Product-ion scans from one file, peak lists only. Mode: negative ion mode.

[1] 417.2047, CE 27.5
• 59.0125   100
• 71.0125   40
• 73.0280   16
• 80.9637   17
• 85.0279   16
• 96.9588   18
• 101.0232   17
• 126.9948   19
• 133.0495   17
• 353.1142   21

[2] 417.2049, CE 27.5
• 57.0329   21
• 59.0125   100
• 71.0125   44
• 85.0282   24
• 89.0234   23
• 97.0230   21
• 133.0485   19
• 340.2070   22

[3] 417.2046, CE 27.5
• 52.0085   28
• 59.0125   58
• 78.9578   100
• 84.9499   22
• 110.9943   25
• 121.0281   29
• 152.9942   33
• 295.0740   29

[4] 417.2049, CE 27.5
• 57.0329   21
• 59.0125   100
• 71.0125   44
• 85.0282   24
• 89.0234   23
• 97.0230   21
• 133.0485   19
• 340.2070   22

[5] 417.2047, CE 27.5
• 59.0125   100
• 71.0125   40
• 73.0280   16
• 80.9637   17
• 85.0279   16
• 96.9588   18
• 101.0232   17
• 126.9948   19
• 133.0495   17
• 353.1142   21

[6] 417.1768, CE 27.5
• 59.0125   100
• 71.0126   25
• 73.0284   11
• 85.0282   12
• 101.0233   14
• 113.0234   9
• 128.0342   16
• 161.0448   36
• 165.0912   6
• 357.1558   13

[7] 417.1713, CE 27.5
• 143.0493   7
• 145.0650   47
• 223.0762   22
• 224.0837   14
• 225.0913   7
• 256.0735   6
• 263.1077   10
• 357.1499   15
• 387.1606   100
• 388.1647   12

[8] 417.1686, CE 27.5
• 59.0125   9
• 69.0333   14
• 78.9578   13
• 110.9840   9
• 121.0285   18
• 185.0213   9
• 221.1540   7
• 231.1387   16
• 249.1494   100
• 417.1697   11

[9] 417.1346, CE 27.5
• 145.0650   42
• 223.0762   21
• 224.0838   11
• 263.1075   9
• 357.1499   15
• 369.1123   9
• 387.1233   10
• 387.1619   100
• 388.1658   12
• 399.1229   16

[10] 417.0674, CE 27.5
• 72.9917   4
• 85.0282   15
• 111.0076   100
• 129.0184   4
• 154.9977   16
• 173.0083   47
• 191.0188   7

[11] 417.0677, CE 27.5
• 59.0124   8
• 72.9919   7
• 85.0282   21
• 111.0076   100
• 127.0505   7
• 128.0338   8
• 154.9978   13
• 173.0084   44
• 191.0192   17
• 295.0948   10

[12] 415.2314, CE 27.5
• 74.9897   7
• 77.0054   78
• 337.2173   100
• 338.2210   13
• 415.2304   11

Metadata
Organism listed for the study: Cucurbita moschata
Acquired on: Q Exactive
Project: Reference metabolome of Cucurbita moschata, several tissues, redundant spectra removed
